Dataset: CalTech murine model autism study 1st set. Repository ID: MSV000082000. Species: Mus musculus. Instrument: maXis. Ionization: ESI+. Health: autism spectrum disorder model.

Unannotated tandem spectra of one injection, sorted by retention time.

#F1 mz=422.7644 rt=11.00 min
367.1974 100 | 422.7625 35 | 368.1962 24 | 313.2036 17 | 369.2017 10 | 366.2733 9 | 421.2363 8 | 409.7327 7 | 229.0556 7 | 332.1151 7

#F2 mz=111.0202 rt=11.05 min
97.0106 100 | 88.0054 84 | 98.0057 42 | 100.0126 27 | 78.9997 24 | 89.0033 21

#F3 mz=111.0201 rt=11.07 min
97.0105 100 | 88.0047 46 | 101.0114 32 | 100.0139 27 | 111.0214 26 | 109.0188 23 | 83.9959 22 | 79.9988 14

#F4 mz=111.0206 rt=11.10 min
97.0107 100 | 100.0143 89 | 88.0077 64 | 78.9982 55 | 109.0125 35 | 91.0242 33 | 99.0141 32 | 106.0162 30

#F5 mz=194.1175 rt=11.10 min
194.1201 100 | 135.0426 60 | 126.0819 11 | 133.0853 9 | 151.1280 8

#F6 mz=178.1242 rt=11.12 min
178.1228 100 | 119.0485 26 | 155.0517 12 | 124.0819 5

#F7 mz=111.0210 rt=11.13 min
97.0096 100 | 88.0053 54 | 78.9986 33 | 100.0144 31 | 106.0152 21 | 88.9996 16 | 111.0212 16 | 101.0152 16 | 97.9985 14 | 91.0046 11

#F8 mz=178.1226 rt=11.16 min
178.1260 100 | 119.0512 27 | 151.9902 9 | 161.1056 9

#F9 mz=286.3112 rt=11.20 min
286.3118 100 | 243.8906 19 | 261.8943 16 | 284.2977 11 | 128.0632 10 | 279.9125 10 | 85.1013 10 | 127.0118 10 | 262.9027 9 | 123.0411 8

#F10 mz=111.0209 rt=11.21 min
88.0055 100 | 97.0103 57 | 83.9988 40 | 106.0167 33 | 89.0036 27 | 79.0003 26 | 98.0071 21 | 100.0105 13 | 109.0214 11 | 89.9691 9

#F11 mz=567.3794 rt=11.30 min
567.3779 100 | 438.3248 3 | 282.2797 3 | 131.0714 3 | 153.1358 2 | 474.8858 2 | 425.0511 2 | 292.1563 2 | 311.3105 2 | 394.4117 2

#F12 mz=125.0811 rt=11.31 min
125.0804 100 | 115.9643 42 | 116.9746 14 | 78.0358 12 | 106.0283 11 | 122.0246 11 | 112.9502 9

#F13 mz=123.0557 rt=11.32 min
123.0568 100 | 80.0480 4 | 112.9641 3

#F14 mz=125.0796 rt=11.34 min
115.9638 100 | 85.0779 38 | 116.9730 26

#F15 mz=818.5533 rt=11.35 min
184.0740 100 | 818.5532 44 | 185.0760 7 | 815.7025 3 | 815.6406 2 | 125.0005 2 | 814.6223 2

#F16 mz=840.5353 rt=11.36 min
184.0734 100 | 836.6117 36 | 840.5356 35 | 657.4686 23 | 185.0769 19 | 781.4545 17 | 658.4802 16 | 837.6170 13 | 186.0782 9 | 782.4653 9

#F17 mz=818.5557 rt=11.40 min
184.0743 100 | 818.5581 16 | 185.0767 5 | 814.6307 4 | 815.6678 3 | 814.6936 3 | 816.5805 3 | 125.0022 3 | 816.5359 2 | 815.5341 2

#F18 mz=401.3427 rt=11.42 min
401.3450 100 | 383.3394 15 | 216.1522 13 | 178.1314 12 | 191.1481 12 | 366.3256 12 | 97.0637 11 | 215.1463 11 | 384.3367 11 | 142.0796 10

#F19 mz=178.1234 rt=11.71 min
178.1236 100 | 152.1182 10 | 135.9237 9 | 119.0494 6 | 94.9005 6 | 120.0814 5 | 155.9343 4

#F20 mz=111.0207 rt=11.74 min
88.0051 100 | 97.0076 65 | 79.0003 44 | 100.0140 35 | 111.0197 22 | 91.0092 21 | 109.0154 21 | 106.0155 19 | 83.9885 16

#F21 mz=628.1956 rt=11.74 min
371.1011 100 | 355.0700 55 | 223.0639 50 | 225.0440 26 | 372.1010 25 | 356.0717 22 | 299.0628 19 | 445.1165 18 | 281.0532 18 | 285.0098 17

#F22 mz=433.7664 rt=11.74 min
184.0703 100 | 361.1688 74 | 163.0125 55 | 219.0292 45 | 168.9797 42 | 177.0220 36 | 179.0123 32 | 125.0016 30 | 229.0341 30 | 359.2095 30

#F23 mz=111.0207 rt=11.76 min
88.0047 100 | 100.0101 49 | 78.9988 37 | 83.9889 25 | 106.0150 25 | 98.9920 23 | 97.9980 20 | 87.9753 12

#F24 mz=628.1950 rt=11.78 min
371.1010 100 | 355.0703 58 | 223.0641 49 | 372.1035 38 | 225.0453 33 | 285.0109 27 | 299.0598 22 | 356.0710 22 | 359.0304 20 | 300.0665 20

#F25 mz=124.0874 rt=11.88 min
124.0880 100 | 115.9592 4 | 78.0330 3 | 97.0768 2

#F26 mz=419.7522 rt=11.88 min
184.0729 100 | 361.1730 51 | 125.0005 42 | 86.0998 35 | 394.4163 32 | 229.0415 23 | 177.0181 21 | 267.0563 20 | 272.0213 20 | 153.9944 19

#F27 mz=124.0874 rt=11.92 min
124.0876 100 | 96.0457 2

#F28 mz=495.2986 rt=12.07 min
495.3026 100 | 492.5629 7 | 493.2961 6 | 434.7758 5 | 474.9140 4 | 452.1309 4 | 272.2670 4 | 120.0876 3 | 493.5419 3 | 243.0152 3

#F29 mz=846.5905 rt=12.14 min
184.0740 100 | 846.5822 49 | 844.5454 12 | 146.9809 6 | 785.4766 5 | 661.4955 4 | 185.0778 4 | 843.5846 4 | 782.5704 3 | 787.4906 3

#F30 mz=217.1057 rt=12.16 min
217.1033 100 | 128.8634 12 | 135.0560 12 | 135.9211 11

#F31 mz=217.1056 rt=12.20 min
217.1053 100 | 200.9541 9 | 175.9619 9 | 148.0724 8 | 189.1187 5

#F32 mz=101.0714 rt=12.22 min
101.0707 100 | 89.0014 26

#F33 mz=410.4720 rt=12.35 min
410.4723 100 | 337.1648 9 | 280.1321 7 | 239.9982 7 | 339.1659 6 | 213.0480 5 | 408.1964 5 | 153.9932 5 | 157.0185 4 | 407.7534 4

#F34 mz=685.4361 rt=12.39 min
184.0743 100 | 685.4359 87 | 371.1039 14 | 355.0664 5 | 472.7590 5 | 223.0668 5 | 297.0855 5 | 125.0028 5 | 435.0735 4 | 337.2616 4

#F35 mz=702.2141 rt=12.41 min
371.1024 100 | 355.0696 77 | 445.1216 63 | 356.0699 38 | 372.1013 38 | 299.0604 37 | 223.0619 37 | 225.0444 36 | 429.0860 29 | 297.0824 29

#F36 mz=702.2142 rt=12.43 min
371.1013 100 | 355.0703 58 | 445.1187 45 | 223.0652 36 | 372.1018 30 | 429.0892 29 | 299.0635 26 | 297.0803 24 | 359.0303 17 | 430.0901 14

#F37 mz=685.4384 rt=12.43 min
685.4420 100 | 184.0735 20 | 371.1067 6 | 429.1011 5 | 445.1160 4 | 553.3452 3 | 89.0651 3 | 407.2893 3 | 125.0038 3 | 497.2727 3

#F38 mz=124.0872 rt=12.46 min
124.0881 100 | 83.0630 4 | 115.9628 2 | 113.1269 1

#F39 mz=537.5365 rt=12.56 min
282.2806 100 | 537.5385 76 | 281.2965 23 | 299.3058 20 | 283.2833 19 | 300.3117 3 | 301.3212 3 | 285.2902 2 | 227.0234 2 | 282.3537 2

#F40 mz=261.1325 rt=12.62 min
261.1286 100 | 176.0712 11 | 220.1694 11 | 82.9454 10 | 221.1581 10 | 245.0851 7 | 135.9305 7 | 257.7973 5

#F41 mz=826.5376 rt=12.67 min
184.0740 100 | 826.5407 57 | 146.9820 32 | 771.4952 29 | 643.4693 23 | 647.4993 21 | 824.5652 16 | 767.4689 15 | 644.4735 13 | 86.0975 13

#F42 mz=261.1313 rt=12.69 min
261.1312 100 | 190.0970 11 | 235.8942 9 | 80.9471 9 | 189.0901 8 | 176.1192 8 | 245.8864 7 | 243.8885 7 | 207.7898 5

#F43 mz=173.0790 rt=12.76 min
173.0776 100 | 131.0576 23 | 132.0820 14 | 130.0620 11 | 143.9783 11 | 133.9339 7 | 151.9432 7

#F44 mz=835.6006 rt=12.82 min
184.0733 100 | 832.5842 25 | 831.5696 16 | 833.5908 15 | 146.9805 12 | 835.5979 11 | 773.5040 7 | 649.5127 7 | 185.0774 6 | 776.5973 5

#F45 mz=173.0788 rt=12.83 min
173.0773 100 | 116.9765 8 | 156.0576 7 | 130.0232 7 | 130.0619 6

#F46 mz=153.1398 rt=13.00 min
153.1379 100 | 125.0823 12 | 133.9291 6

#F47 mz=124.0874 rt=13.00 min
124.0877 100 | 107.0587 2

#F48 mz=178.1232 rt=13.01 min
178.1242 100 | 119.0522 39 | 135.9236 15 | 136.0878 10 | 161.1039 10 | 135.0921 10 | 123.0957 9 | 159.9765 9

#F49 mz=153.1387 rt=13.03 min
153.1381 100 | 122.0994 9

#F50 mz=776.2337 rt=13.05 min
184.0738 100 | 371.1016 90 | 355.0711 87 | 356.0714 39 | 299.0582 38 | 281.0482 34 | 285.0092 34 | 223.0657 31 | 359.0288 29 | 721.4764 29

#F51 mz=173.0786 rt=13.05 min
173.0778 100 | 158.0816 16 | 155.0857 13 | 131.0693 9

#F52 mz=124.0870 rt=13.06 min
124.0874 100 | 124.0379 22 | 123.0559 19 | 123.0927 9

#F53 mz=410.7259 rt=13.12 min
81.0718 100 | 340.2187 81 | 228.9394 80 | 204.0126 61 | 109.1035 52 | 385.1753 47 | 215.9591 46 | 282.2830 46 | 312.1892 46 | 311.2422 45

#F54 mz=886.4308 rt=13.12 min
627.5349 100 | 868.4267 58 | 628.5417 55 | 869.4206 32 | 886.4280 27 | 184.0723 19 | 872.4316 10 | 341.3029 10 | 146.9819 9 | 468.1525 9

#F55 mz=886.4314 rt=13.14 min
627.5375 100 | 628.5347 43 | 868.4215 32 | 341.3078 25 | 869.4341 23 | 623.5043 17 | 625.5104 15 | 886.4289 14 | 629.5678 14 | 870.4329 13

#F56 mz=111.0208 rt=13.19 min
88.0044 100 | 97.0102 81 | 100.0133 61 | 109.0190 47 | 89.0029 23 | 78.9997 19 | 98.0119 9 | 83.9990 8 | 88.0821 6 | 111.0180 5

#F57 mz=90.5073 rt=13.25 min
88.0052 100 | 78.9996 43 | 79.9958 4 | 87.0066 4

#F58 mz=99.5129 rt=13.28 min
88.0046 100 | 97.0099 98 | 89.0024 43 | 79.0005 37 | 83.9980 32 | 98.0046 23 | 93.0015 11 | 79.9971 7 | 91.0081 7 | 89.9996 7

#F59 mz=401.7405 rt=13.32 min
367.1942 100 | 184.0741 36 | 401.7419 29 | 389.2586 21 | 368.1953 17 | 379.2552 11 | 390.2580 8 | 210.9699 8 | 390.7527 8 | 136.9317 7

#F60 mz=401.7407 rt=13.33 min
367.1926 100 | 401.7410 49 | 368.1977 35 | 389.2606 21 | 184.0742 20 | 379.2600 15 | 136.9313 14 | 371.2473 9 | 389.7600 8 | 390.2556 7

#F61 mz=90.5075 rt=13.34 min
87.0043 100 | 88.0050 81 | 79.0002 49 | 78.0003 21 | 89.0025 12 | 82.9987 5 | 87.0504 4 | 87.0808 3 | 84.0000 2

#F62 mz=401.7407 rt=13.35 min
367.1959 100 | 401.7402 48 | 368.1971 18 | 184.0733 13 | 389.2589 9 | 379.2499 9 | 136.9303 9 | 380.2550 8 | 369.2052 7 | 389.7617 7

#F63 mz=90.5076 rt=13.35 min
87.0049 100 | 88.0052 57 | 78.9999 28 | 77.9983 26 | 83.9975 10 | 88.0273 5 | 82.9976 3

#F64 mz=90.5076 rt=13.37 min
87.0048 100 | 88.0055 63 | 77.9990 37 | 78.9991 18 | 79.0174 4 | 82.9974 3 | 79.9962 2 | 89.0048 2

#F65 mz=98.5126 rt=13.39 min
97.0102 100 | 87.0049 88 | 88.0054 84 | 96.0084 24 | 88.9553 10 | 81.9608 9

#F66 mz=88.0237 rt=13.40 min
86.0066 100 | 86.2644 24

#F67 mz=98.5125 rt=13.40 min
87.0046 100 | 97.0119 54 | 96.0074 46 | 88.0056 42 | 78.9995 38 | 78.0000 28 | 89.0017 16 | 93.0029 14

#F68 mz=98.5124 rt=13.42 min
87.0043 100 | 96.0103 38 | 77.9985 38 | 88.0054 30 | 83.9967 27 | 88.9006 19 | 79.0023 16 | 80.0351 9

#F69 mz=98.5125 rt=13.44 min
87.0049 100 | 96.0093 58 | 97.0104 31 | 77.9972 15 | 82.0012 11 | 88.9521 10 | 93.0021 9 | 88.9989 8 | 95.0138 8 | 84.9961 7

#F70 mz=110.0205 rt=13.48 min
87.0046 100 | 99.0134 41 | 77.9995 41 | 96.0096 39 | 98.0149 9 | 82.9968 9 | 99.9473 5 | 97.0081 5 | 100.0140 5 | 86.0062 4

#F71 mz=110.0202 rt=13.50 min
87.0046 100 | 99.0131 45 | 77.9995 26 | 96.0098 24 | 82.9972 11 | 110.0201 6 | 86.0053 6 | 99.9487 4 | 98.0185 4 | 96.9997 4

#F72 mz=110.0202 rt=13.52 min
87.0044 100 | 77.9997 42 | 99.0137 30 | 96.0098 26 | 82.9977 9 | 86.0064 6 | 97.0091 6 | 98.0148 6 | 95.0117 5 | 108.0197 5

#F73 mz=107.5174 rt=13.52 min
86.0083 100 | 97.9532 88 | 93.0202 69 | 77.0023 56 | 105.0291 44 | 77.9978 35 | 97.8711 31 | 98.9709 31 | 98.9476 23 | 99.9988 19

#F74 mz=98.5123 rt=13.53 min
87.0047 100 | 77.9989 34 | 96.0093 34 | 88.0050 11 | 82.9966 11 | 83.9999 8 | 86.0082 7 | 90.0091 7 | 97.0100 7 | 95.0098 6

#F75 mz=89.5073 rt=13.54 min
87.0040 100 | 77.9993 37 | 86.0064 12 | 82.9970 7 | 77.0016 3

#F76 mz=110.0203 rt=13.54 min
87.0045 100 | 77.9995 34 | 99.0133 33 | 96.0095 19 | 86.0074 8 | 99.9479 8 | 82.9970 7 | 88.0050 6 | 98.0151 5 | 97.0025 4

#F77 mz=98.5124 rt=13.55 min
87.0046 100 | 96.0103 25 | 78.0001 20 | 97.0103 10 | 90.9469 9 | 86.0061 8 | 96.9416 4 | 88.0044 4 | 85.0567 4 | 82.9859 4

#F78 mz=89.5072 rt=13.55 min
87.0042 100 | 77.9992 27 | 82.9973 10 | 86.0068 9 | 77.0024 2

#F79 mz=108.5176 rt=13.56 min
87.0049 100 | 77.9990 51 | 86.0078 17 | 77.0010 16 | 82.9964 8 | 99.9484 6 | 96.0084 6 | 97.9526 5 | 100.9408 5 | 90.9454 4

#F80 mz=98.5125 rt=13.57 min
87.0049 100 | 96.0095 45 | 78.0006 22 | 86.0064 15 | 88.0064 9 | 82.9974 7 | 90.0082 7 | 89.0086 6 | 97.0070 5 | 81.9599 4

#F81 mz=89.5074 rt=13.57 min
87.0045 100 | 77.9995 25 | 86.0071 7 | 82.9971 5 | 77.0014 5

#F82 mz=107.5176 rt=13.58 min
86.0074 100 | 97.9534 52 | 81.9990 38 | 75.0105 37 | 92.0196 30 | 98.9952 27

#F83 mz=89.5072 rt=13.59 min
87.0045 100 | 77.9992 36 | 86.0071 10 | 82.9972 4

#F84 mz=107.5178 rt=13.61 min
86.0057 100 | 84.0155 82 | 97.9523 55 | 77.0010 48 | 95.0117 47 | 104.9250 30 | 99.9637 24 | 93.0153 23 | 89.9508 12 | 100.9870 10

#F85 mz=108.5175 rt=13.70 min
87.0047 100 | 77.9997 38 | 96.0109 37 | 86.0066 20 | 77.0022 14 | 82.9978 13 | 99.9481 11 | 105.0175 5 | 88.0085 4 | 99.0123 3

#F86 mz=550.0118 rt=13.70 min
526.9943 100 | 527.4959 42 | 115.9599 40 | 133.9677 12 | 517.9847 9 | 538.5009 9 | 74.9340 8 | 471.8552 8 | 113.9595 7 | 320.9166 7

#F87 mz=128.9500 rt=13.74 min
117.0064 100 | 118.0036 24 | 108.0028 21 | 109.0055 15 | 90.9478 13 | 86.0623 12 | 119.0183 11 | 79.0011 11 | 118.9462 11 | 98.9403 10

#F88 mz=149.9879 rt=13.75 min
140.9522 100 | 144.9802 19 | 132.9256 12 | 122.9654 11 | 123.0895 11 | 119.0167 11 | 137.9663 10 | 103.9488 10 | 110.0084 10 | 126.9669 10

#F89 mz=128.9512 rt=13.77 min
117.0055 100 | 118.9668 33 | 100.9925 24 | 108.0021 22 | 128.9533 22 | 108.9588 20 | 112.9579 19 | 118.9405 16 | 107.0206 14 | 85.0372 12

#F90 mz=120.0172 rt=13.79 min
108.0157 100 | 113.9632 30 | 99.0094 11 | 111.9679 6 | 77.0006 5 | 85.9456 5 | 109.0079 5 | 110.9101 5 | 96.0092 4 | 96.0282 4

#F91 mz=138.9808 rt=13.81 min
98.9769 100 | 95.9749 62 | 99.9477 42 | 116.9858 37 | 111.9679 33 | 90.9495 30 | 127.0067 21 | 124.9529 17 | 101.0164 16 | 134.9887 15

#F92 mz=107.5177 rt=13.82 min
86.0077 100 | 84.0144 27 | 77.9989 24 | 87.0044 22 | 97.9532 22 | 95.0101 21 | 104.0242 21 | 75.0111 20 | 97.0074 20 | 77.0034 16

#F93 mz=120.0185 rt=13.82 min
108.0163 100 | 113.9639 19 | 109.0155 17 | 112.9811 17 | 114.9618 8 | 106.9678 5 | 114.9807 5 | 91.0558 5 | 115.9742 5 | 88.9496 4

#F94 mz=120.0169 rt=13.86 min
108.0156 100 | 112.9791 35 | 113.9645 34 | 99.0102 25 | 97.9537 24 | 114.9786 23 | 111.9683 19 | 85.9943 15 | 96.0097 11 | 118.0129 11

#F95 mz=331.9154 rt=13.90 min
309.9092 100 | 308.8985 43 | 263.9016 39 | 254.8880 38 | 218.8633 36 | 261.9067 30 | 222.9089 27 | 310.9008 26 | 281.9096 26 | 229.8940 19

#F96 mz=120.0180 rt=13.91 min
108.0144 100 | 113.9647 34 | 111.9692 33 | 99.0087 15 | 89.9662 13 | 112.9778 12 | 87.8815 9 | 107.9835 8 | 120.0152 8 | 101.0244 7

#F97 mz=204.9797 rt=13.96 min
176.9895 100 | 158.9742 59 | 204.9805 41 | 132.9596 36 | 121.9703 33 | 131.9620 29 | 142.9531 29 | 162.9671 24 | 180.9849 23 | 172.9783 23

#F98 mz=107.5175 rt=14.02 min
86.0072 100 | 81.9991 23 | 87.0026 13

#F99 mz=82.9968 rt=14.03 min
79.5204 100 | 77.9993 77 | 80.0352 53 | 78.4995 42 | 77.5011 27

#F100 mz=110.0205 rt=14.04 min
87.0046 100 | 77.9993 35 | 99.0135 35 | 96.0101 24 | 98.0146 16 | 86.0070 9 | 90.0086 7 | 110.0198 6 | 82.9964 6 | 97.0081 4
